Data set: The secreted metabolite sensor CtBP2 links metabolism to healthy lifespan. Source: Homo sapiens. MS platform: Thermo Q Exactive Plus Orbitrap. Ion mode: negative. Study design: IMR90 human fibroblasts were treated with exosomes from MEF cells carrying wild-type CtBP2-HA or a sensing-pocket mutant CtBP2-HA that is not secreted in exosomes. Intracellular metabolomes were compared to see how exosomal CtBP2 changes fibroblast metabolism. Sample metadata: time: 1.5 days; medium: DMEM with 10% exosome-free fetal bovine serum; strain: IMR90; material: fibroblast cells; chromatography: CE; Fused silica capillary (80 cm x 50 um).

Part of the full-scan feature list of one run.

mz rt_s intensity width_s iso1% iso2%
412.882 622 6.7e3 7 - -
684.830 622 4.9e3 6 - -
510.858 622 4.8e3 8 - -
432.856 623 9.0e3 8 - -
124.991 624 1.4e4 3 - -
222.968 624 9.1e3 4 - -
746.012 625 5.8e3 3 - -
402.994 625 2.2e5 5 10 3
500.971 625 5.5e4 5 - -
94.980 625 4.6e4 10 - -
598.948 625 3.5e4 5 16 4
323.028 625 2.1e4 5 - -
200.994 626 2.9e4 5 - -
359.989 626 9.0e3 5 - -
848.908 626 5.2e3 5 - -
799.919 627 3.6e4 7 14 -
750.931 627 1.1e4 6 - -
897.896 627 8.3e3 6 - -
501.975 627 7.9e3 5 - -
723.923 627 8.2e3 12 - -
909.991 627 6.1e3 3 - -
158.924 628 2.0e4 2 - -
312.463 628 8.2e3 8 32 -
134.047 629 8.4e3 4 - -
80.963 630 9.8e3 6 - -
956.444 630 6.8e3 9 - -
819.964 630 6.4e3 8 - -
907.454 631 1.5e4 6 - -
489.993 631 7.7e3 6 - -
603.989 631 5.3e3 5 - -
604.968 631 1.3e5 9 32 -
252.989 631 4.5e4 6 29 -
78.958 631 2.9e4 3 - -
216.087 631 2.6e4 5 - -
78.960 631 1.4e4 5 - -
955.942 631 1.4e4 6 - -
703.946 631 1.1e4 8 - -
134.047 631 7.4e3 4 - -
89.832 631 6.6e3 5 - -
95.276 631 6.4e3 3 - -
322.003 631 6.2e3 5 - -
506.007 632 4.2e4 6 - -
508.996 632 3.0e4 6 - -
858.466 632 2.9e4 6 - -
252.497 632 1.3e4 3 - -
505.960 632 1.1e4 9 - -
587.978 632 1.0e4 7 - -
565.961 632 1.0e4 7 - -
158.921 632 7.6e3 5 - -
763.373 632 6.0e3 3 - -
1013.319 632 5.2e3 3 - -
770.473 632 1.5e4 4 56 -
778.460 632 1.0e4 4 - -
763.343 632 6.4e3 4 - -
717.990 632 6.1e3 5 - -
172.098 632 4.9e3 4 - -
906.952 633 3.1e4 8 - -
819.464 633 2.0e4 5 17 -
112.556 633 1.7e4 3 - -
89.833 633 9.6e3 3 - -
1045.643 633 9.3e3 3 - -
573.949 633 8.1e3 4 - -
1046.311 633 5.6e3 3 - -
808.474 633 2.4e5 5 20 -
857.463 633 1.7e5 6 - -
1013.486 633 1.0e5 4 116 -
808.975 633 1.0e5 4 18 -
759.486 633 9.2e4 4 20 -
906.451 633 6.1e4 8 - -
427.018 633 5.3e4 5 - -
158.924 633 5.0e4 6 - -
516.972 633 2.0e4 7 71 -
300.484 633 2.0e4 5 - -
126.499 633 1.9e4 5 - -
1023.974 633 1.1e4 2 - -
106.507 633 9.0e3 5 - -
238.891 633 8.3e3 5 - -
408.004 633 7.4e3 7 - -
827.452 633 7.4e3 5 - -
252.992 634 2.8e5 6 27 -
857.965 634 6.4e4 6 17 -
759.987 634 3.5e4 4 52 -
293.485 634 1.7e4 3 - -
263.475 634 1.5e4 7 - -
134.047 634 1.1e4 4 - -
763.388 634 8.9e3 3 - -
301.474 634 7.7e3 7 - -
392.903 634 7.4e3 7 - -
555.993 634 7.1e3 6 - -
1004.930 634 5.4e3 9 - -
682.014 634 7.6e4 8 14 -
527.970 634 3.7e4 8 17 -
80.963 634 1.3e4 4 - -
524.961 634 1.2e4 7 - -
868.453 634 8.8e3 7 - -
71.908 634 5.8e3 6 - -
370.933 634 5.5e3 5 - -
917.442 634 4.9e3 3 - -
955.441 635 2.5e4 9 - -
625.947 635 1.9e4 11 - -
